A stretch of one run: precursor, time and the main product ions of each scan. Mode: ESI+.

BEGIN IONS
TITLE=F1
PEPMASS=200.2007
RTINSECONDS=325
81.0707 11
105.0701 11
129.0690 13
157.9600 13
173.1316 18
200.1989 100
END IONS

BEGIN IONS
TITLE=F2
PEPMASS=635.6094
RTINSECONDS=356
83.1000 2
89.0790 11
93.0903 2
95.1062 2
97.0865 2
109.1253 3
119.1099 2
121.1266 4
129.0977 2
133.1178 6
171.1738 2
199.2110 2
227.2525 2
235.1701 2
283.3256 4
309.3443 100
310.3479 14
311.3542 8
312.3586 2
315.3780 3
353.3751 2
397.4122 2
457.4262 2
517.4565 2
555.3811 2
577.4862 3
591.5682 2
632.5739 14
END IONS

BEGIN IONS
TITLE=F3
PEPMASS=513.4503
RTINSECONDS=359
85.1190 1
89.0782 4
109.1269 1
111.0969 1
133.1138 2
231.1318 1
275.1699 6
276.1747 1
283.3245 1
311.3603 11
312.3604 1
455.4307 2
456.4382 1
513.4499 100
END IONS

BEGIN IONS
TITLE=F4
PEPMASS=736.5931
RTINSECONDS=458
89.0612 1
95.0875 1
117.0890 2
118.0745 1
133.0928 1
143.1066 7
171.1361 2
177.1120 2
199.1684 5
227.1998 48
228.2020 7
255.2316 6
283.2619 4
309.2787 1
311.2936 13
312.2947 3
328.2128 1
337.3070 1
359.2374 1
367.3559 19
368.3581 5
499.4282 1
506.0574 1
603.1876 1
626.7598 1
732.5003 1
733.4858 1
736.5930 100
END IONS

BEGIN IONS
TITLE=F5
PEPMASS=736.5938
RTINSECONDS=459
87.0992 1
89.0599 2
143.1081 12
159.1368 2
171.1369 5
177.0888 2
184.0760 1
187.1461 2
199.1744 3
208.1104 1
221.1303 1
227.1985 42
228.2023 7
255.2327 4
256.2324 2
283.2610 6
311.2914 17
312.2986 3
367.3083 2
367.3567 15
368.3596 5
447.3525 1
499.4550 1
692.5339 2
733.4742 4
733.5494 1
734.5150 1
736.5912 100
END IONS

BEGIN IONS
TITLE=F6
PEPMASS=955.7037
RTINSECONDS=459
171.1375 10
172.1412 4
199.1687 29
200.1733 7
201.1736 2
227.1998 100
228.2012 13
255.2311 94
256.2350 21
257.2354 2
281.2454 3
283.2597 30
284.2637 8
309.2761 2
311.2923 14
312.2968 4
359.2779 4
387.3155 3
535.5201 2
593.5516 2
595.5491 2
656.5721 3
895.6664 6
896.6655 2
951.5971 2
952.6590 2
953.6910 3
955.7101 3
END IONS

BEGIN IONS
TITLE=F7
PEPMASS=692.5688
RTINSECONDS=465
89.0597 1
95.0840 1
109.1024 1
143.1083 4
149.1313 2
156.1007 4
165.1005 1
166.1218 1
167.1139 1
186.1218 1
199.1317 2
199.1713 3
222.1477 1
225.1844 1
227.1988 53
228.2029 3
228.2496 1
229.2057 1
255.2292 3
282.2794 1
283.2610 2
309.2749 1
311.2969 4
312.2960 3
357.3304 1
478.3312 1
689.4908 1
692.5679 100
END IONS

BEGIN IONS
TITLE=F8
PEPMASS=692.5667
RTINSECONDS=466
99.0833 1
116.0672 1
117.0913 3
118.0969 1
121.1015 1
143.1064 7
144.1085 1
146.1153 1
156.0990 1
171.1351 2
175.1225 1
199.1657 4
200.1679 1
227.2005 36
228.2062 6
245.2256 1
253.2105 1
255.2306 3
256.2332 1
271.2290 1
273.1796 1
279.1289 1
283.2551 2
303.1527 1
311.2950 8
312.2948 2
689.4595 1
692.5664 100
END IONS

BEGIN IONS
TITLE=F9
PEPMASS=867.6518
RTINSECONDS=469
98.9838 21
116.9927 2
171.1373 13
172.1402 1
199.1710 2
227.2001 100
228.2037 15
255.2313 96
256.2344 17
267.1714 3
283.2628 3
311.2938 16
312.2972 3
359.2794 1
387.3106 2
435.3587 5
436.3557 1
593.2778 1
807.6236 2
END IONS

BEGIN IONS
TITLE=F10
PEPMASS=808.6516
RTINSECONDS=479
171.1372 5
199.1688 2
227.1996 17
228.2007 4
229.2077 1
255.2317 15
256.2336 4
257.2388 1
283.2574 1
309.2772 1
311.2921 5
312.2965 2
334.1700 1
352.1729 1
387.3070 1
763.5939 1
804.5576 1
806.6254 1
808.6508 100
END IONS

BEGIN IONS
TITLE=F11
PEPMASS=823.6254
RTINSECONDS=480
81.0702 1
87.0512 1
171.1370 4
197.1163 3
199.1327 6
199.1691 29
200.1367 1
200.1726 3
227.2000 96
228.2054 8
241.2144 1
242.1477 1
255.2314 100
256.2368 15
257.2354 2
269.2495 4
271.2293 1
283.2628 40
284.2663 8
311.2950 3
312.2929 1
343.2816 1
359.2831 2
385.3511 1
645.5110 1
763.5905 2
764.5832 1
END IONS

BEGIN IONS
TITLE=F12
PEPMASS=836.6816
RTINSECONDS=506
109.1018 1
171.1371 2
199.1686 2
227.2000 35
228.2040 5
229.2110 1
255.2318 13
256.2331 2
257.2366 1
283.2621 16
284.2657 2
309.2785 14
310.2818 4
311.2951 2
339.3246 2
353.3100 1
833.5765 1
834.6633 7
836.6822 100
END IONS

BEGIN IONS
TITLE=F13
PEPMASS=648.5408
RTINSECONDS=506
88.0405 2
109.1031 3
117.0870 2
121.1021 4
133.0802 2
137.1042 2
171.1359 4
177.1676 3
199.1683 25
200.1718 6
227.2005 89
228.2005 7
255.1487 2
255.2314 100
256.2338 17
264.2718 3
283.2615 16
284.2633 5
284.3216 2
293.1895 3
311.2897 15
312.2943 3
356.3305 2
425.2871 6
519.4442 2
535.2955 2
644.9486 3
648.5434 10
END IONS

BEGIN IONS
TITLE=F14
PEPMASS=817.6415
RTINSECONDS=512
83.0858 1
95.0862 1
227.1998 100
228.2036 14
283.2632 1
309.2784 80
310.2805 15
311.2876 3
654.6043 2
813.6027 19
814.6113 17
815.6141 5
END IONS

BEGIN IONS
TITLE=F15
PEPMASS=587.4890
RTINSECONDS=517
81.0675 4
95.0821 5
117.0723 4
135.1157 6
149.1358 4
171.1371 58
199.1693 34
201.1871 4
225.2592 4
227.1994 79
228.2001 21
255.2311 100
256.2361 12
283.2648 46
284.2639 15
286.1675 5
311.2933 53
312.2993 16
332.2660 5
359.2800 4
395.3903 12
412.3525 4
418.2440 6
474.3104 16
530.3679 5
531.3757 5
584.5674 4
585.4514 6
END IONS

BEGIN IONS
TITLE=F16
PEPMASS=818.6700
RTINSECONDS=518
81.0676 2
97.1067 1
133.0878 1
173.1301 1
175.1304 2
184.0753 3
197.0727 1
199.1079 1
225.1935 1
227.2008 17
228.2018 7
233.1752 2
253.2224 1
255.1204 1
256.2305 1
265.2427 1
283.2697 1
309.2782 15
310.2839 6
311.3002 5
337.3101 1
353.3127 1
449.4402 2
450.4438 1
814.6020 1
815.6146 4
816.7177 2
818.6711 100
END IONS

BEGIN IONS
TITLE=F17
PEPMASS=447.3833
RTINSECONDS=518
85.1019 4
107.0858 26
111.1136 7
118.0764 4
135.0798 29
136.0862 5
137.0959 16
139.0742 12
149.0940 6
163.0748 31
163.1076 5
163.1517 4
164.0743 5
165.0910 100
166.0950 8
175.0626 5
181.0842 9
183.1727 4
189.0734 3
233.1493 5
303.2513 4
383.3633 4
401.3707 4
429.3707 84
430.3787 29
445.2338 6
445.3111 5
447.3867 55
END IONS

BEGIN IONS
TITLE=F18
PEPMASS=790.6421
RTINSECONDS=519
97.1049 1
123.1173 1
157.1209 1
175.1319 1
199.1317 2
219.1767 2
227.1998 100
228.2045 10
229.2033 1
283.2655 3
309.2784 93
310.2838 17
311.2940 9
312.2982 3
509.3878 1
513.3417 2
595.4111 1
787.0714 1
787.4906 1
788.6962 2
790.6434 50
END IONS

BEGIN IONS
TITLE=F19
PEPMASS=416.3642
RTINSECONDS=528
107.0486 2
121.0603 1
122.0719 3
123.0804 9
124.0903 1
133.0985 1
135.0410 1
135.0781 3
137.0590 1
150.0672 10
151.0750 100
152.0797 13
161.0614 3
161.0947 1
162.0689 2
164.0832 2
176.0804 1
177.0899 10
179.1068 1
191.1067 17
192.1104 2
205.1241 4
219.1368 3
397.3549 1
414.3835 2
416.3640 89
END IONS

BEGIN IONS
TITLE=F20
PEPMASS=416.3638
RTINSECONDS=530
81.0716 1
95.0861 1
96.0221 1
122.0722 4
123.0793 6
124.0890 2
135.0815 2
138.0632 2
149.0942 4
150.0670 11
151.0749 94
152.0800 11
159.0807 1
161.0600 1
163.0748 1
163.1120 2
164.0853 1
175.0768 2
176.0799 1
177.0906 8
178.0929 2
191.1064 14
192.1070 3
205.1229 7
206.1241 1
416.3643 100
END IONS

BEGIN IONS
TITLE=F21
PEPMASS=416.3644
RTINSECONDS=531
95.0846 1
97.1009 1
123.0806 1
135.0810 1
150.0668 4
151.0748 38
152.0790 5
164.0818 1
165.0891 1
177.0907 6
178.0927 1
191.1064 12
192.1103 1
205.1214 5
206.1246 1
219.1373 1
387.3238 1
397.3460 1
414.3842 1
416.3646 100
END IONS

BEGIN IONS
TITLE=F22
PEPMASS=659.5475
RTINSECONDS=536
109.0668 3
109.0959 3
115.0697 3
117.0913 3
123.0781 3
123.1150 2
124.0423 2
137.1402 3
147.1124 3
199.1418 5
199.1683 58
227.2003 81
228.2053 14
229.2121 4
231.1660 2
238.9271 4
255.2319 33
256.2378 4
266.2398 3
276.2318 3
283.2629 100
284.2653 9
311.2969 50
312.2991 10
415.3542 4
656.6515 3
657.3614 3
657.4597 5
END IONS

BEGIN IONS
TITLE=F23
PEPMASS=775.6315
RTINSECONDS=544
95.0855 2
227.2004 61
228.2051 7
255.2316 100
256.2351 14
271.2242 1
283.2630 99
284.2670 19
285.2683 3
311.2943 64
312.2988 11
END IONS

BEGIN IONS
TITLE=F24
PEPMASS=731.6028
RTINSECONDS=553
85.1038 2
87.0433 1
227.1534 1
227.2006 70
228.2043 11
255.2323 88
256.2356 9
257.2361 2
283.2621 100
284.2665 15
285.2733 2
311.2946 56
312.2977 12
313.3019 2
END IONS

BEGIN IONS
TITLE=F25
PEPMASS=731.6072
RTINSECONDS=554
123.1152 1
133.0911 1
139.1461 1
147.1197 1
180.8641 1
227.1632 1
227.1998 100
228.2054 14
229.2059 1
255.2318 95
256.2343 19
257.2462 2
281.2423 1
281.3332 1
283.2629 100
284.2657 20
299.2614 2
311.2939 100
312.2969 20
313.3073 1
314.2874 2
359.2748 1
435.3549 1
443.3681 2
479.3339 1
687.4387 1
728.4880 1
729.5515 2
END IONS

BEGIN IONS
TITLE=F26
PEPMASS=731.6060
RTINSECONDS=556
79.0580 2
81.0684 3
83.0846 2
85.1032 3
151.1409 3
183.0932 2
184.0817 3
199.1668 2
227.1994 100
228.2063 17
255.1923 5
255.2320 30
256.2378 14
257.2392 6
268.2746 2
281.7705 2
283.2638 46
284.2639 12
301.2358 3
311.2488 4
311.2929 69
312.2965 21
313.2789 2
430.2891 2
432.3784 3
568.4999 2
687.4426 9
728.7198 3
END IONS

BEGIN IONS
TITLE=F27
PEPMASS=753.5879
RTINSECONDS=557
109.0972 7
124.1209 8
173.1729 7
199.1511 4
227.1957 5
251.0343 7
255.2345 9
267.1565 7
272.1012 6
283.2639 6
299.2282 6
301.2123 6
309.2849 9
311.2913 4
312.2904 4
517.4905 4
531.4871 4
607.3657 4
664.4501 3
704.5927 6
708.0229 7
737.5754 3
744.2839 4
749.6486 5
750.4946 4
750.6309 12
751.5806 8
753.5870 100
END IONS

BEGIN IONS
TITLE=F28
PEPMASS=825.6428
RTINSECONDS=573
213.1664 1
246.0425 1
282.2474 1
283.2612 10
284.2520 1
309.2805 2
311.2979 1
553.4062 1
569.4042 1
628.5945 1
724.7750 1
754.7446 1
808.6863 1
811.0653 1
821.6935 1
823.9175 1
825.6431 100
END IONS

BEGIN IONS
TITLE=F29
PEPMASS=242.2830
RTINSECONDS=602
147.0795 13
242.2834 100
END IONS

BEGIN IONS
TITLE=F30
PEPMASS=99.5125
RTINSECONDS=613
77.9975 9
88.0061 7
96.0113 6
97.0104 100
98.0092 33
END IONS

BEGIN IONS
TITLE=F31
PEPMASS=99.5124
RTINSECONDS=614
87.0030 5
87.9881 8
88.0032 26
89.0021 12
92.9450 7
93.0007 8
95.9951 6
96.0094 19
97.0103 100
98.0085 17
END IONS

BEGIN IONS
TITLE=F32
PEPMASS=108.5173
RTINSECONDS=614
85.0067 13
86.0058 48
87.0044 88
88.0033 30
92.9468 7
94.0142 10
95.0171 25
96.0072 98
97.0078 45
100.1142 4
105.0126 14
106.0134 100
END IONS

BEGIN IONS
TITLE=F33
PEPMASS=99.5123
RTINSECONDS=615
83.9958 5
87.0056 54
88.0049 13
89.0004 10
90.9467 5
92.9457 5
96.0104 69
97.0098 100
97.0596 3
98.0060 7
END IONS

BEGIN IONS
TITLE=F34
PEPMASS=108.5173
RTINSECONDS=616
77.9984 6
84.0031 8
85.0073 16
86.0068 31
87.0048 100
95.0118 32
96.0107 72
97.0070 16
97.0270 8
97.9521 5
98.0127 19
105.0125 5
106.0145 11
END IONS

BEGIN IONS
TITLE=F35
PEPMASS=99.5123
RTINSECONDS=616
77.9978 7
80.9407 5
82.9940 7
87.0052 67
88.0039 34
90.9449 6
92.9495 6
96.0092 100
97.0096 62
97.9980 9
END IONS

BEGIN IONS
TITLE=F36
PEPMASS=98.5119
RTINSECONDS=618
74.9385 5
86.0084 3
87.0041 100
87.0536 6
88.0063 9
95.0296 3
95.9869 3
96.0091 99
96.0413 1
97.0077 27
END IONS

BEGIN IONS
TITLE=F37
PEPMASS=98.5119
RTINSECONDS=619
78.0003 2
86.0064 17
87.0040 84
87.0855 2
90.9463 4
95.0126 22
96.0090 100
96.0967 1
97.0074 3
END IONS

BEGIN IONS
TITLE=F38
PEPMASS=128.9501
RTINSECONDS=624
114.9705 69
128.9501 100
END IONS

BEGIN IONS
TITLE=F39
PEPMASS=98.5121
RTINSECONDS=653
86.9576 13
87.0041 100
87.1185 16
96.0091 98
96.0836 8
END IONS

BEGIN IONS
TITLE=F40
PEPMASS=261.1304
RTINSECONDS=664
130.0108 8
159.1179 10
172.9488 10
214.9806 6
220.0995 5
224.8941 8
226.8884 10
237.9499 6
241.9206 4
243.8988 6
251.0824 16
261.1297 100
END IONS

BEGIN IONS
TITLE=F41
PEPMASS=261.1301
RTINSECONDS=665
87.0457 10
116.9102 8
131.0905 16
131.9759 5
155.9859 11
168.1631 21
219.9048 18
222.0352 8
226.9339 6
231.9189 12
237.8804 13
255.9181 8
259.1160 36
261.1277 100
END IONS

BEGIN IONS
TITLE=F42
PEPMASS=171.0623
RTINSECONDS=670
97.0060 8
110.9614 11
113.9649 7
115.9545 11
130.9657 43
131.9758 34
147.1143 9
147.9687 11
148.0173 8
148.9746 28
158.0033 14
158.9623 20
171.0637 100
END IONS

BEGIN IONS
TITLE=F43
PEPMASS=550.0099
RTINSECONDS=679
113.9650 25
115.9582 97
115.9890 20
133.9698 100
151.9800 96
161.9467 21
179.9755 20
182.9570 21
197.9895 23
202.9613 31
208.0244 21
208.9644 20
236.9570 20
239.9959 28
247.9310 31
342.9232 23
413.0287 23
414.9813 24
440.6973 21
451.9588 31
470.9845 24
471.9925 21
483.7526 21
486.9985 23
527.0052 53
527.9856 24
528.9374 22
540.5006 26
END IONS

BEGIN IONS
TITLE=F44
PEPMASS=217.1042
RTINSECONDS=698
95.0835 8
217.1036 100
END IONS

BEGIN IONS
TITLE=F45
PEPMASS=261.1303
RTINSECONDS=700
199.1670 4
217.1415 9
261.1294 100
END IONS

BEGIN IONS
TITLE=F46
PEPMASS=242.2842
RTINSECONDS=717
85.1007 8
242.2839 100
END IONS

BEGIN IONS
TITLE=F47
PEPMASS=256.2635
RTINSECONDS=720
86.0576 11
88.0732 6
89.0594 6
102.0894 8
119.0857 6
149.1320 8
158.1520 5
177.1155 8
177.1625 6
181.0845 9
214.8686 8
215.2168 7
233.8740 8
256.2657 100
END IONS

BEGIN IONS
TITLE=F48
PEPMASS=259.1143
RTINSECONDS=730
157.1035 2
164.1510 5
189.8603 4
240.2589 3
253.8792 9
257.2598 7
259.1155 100
END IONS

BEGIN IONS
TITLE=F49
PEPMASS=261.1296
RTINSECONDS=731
133.0875 10
159.0668 11
259.1188 9
261.1312 100
END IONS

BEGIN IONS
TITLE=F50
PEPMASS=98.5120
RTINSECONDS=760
77.0008 4
86.0065 14
87.0043 38
95.0101 16
96.0089 100
END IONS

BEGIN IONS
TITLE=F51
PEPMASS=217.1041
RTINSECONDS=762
86.0962 4
115.9592 6
128.9506 7
133.9240 10
133.9750 5
148.9565 6
151.9377 10
174.9554 7
175.1871 6
217.1064 100
END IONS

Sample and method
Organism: Homo sapiens
Instrument: maXis
Extract: 90% ethanol
Material: feces (swab extract)
Dataset: AMG 500 09202016
Tags: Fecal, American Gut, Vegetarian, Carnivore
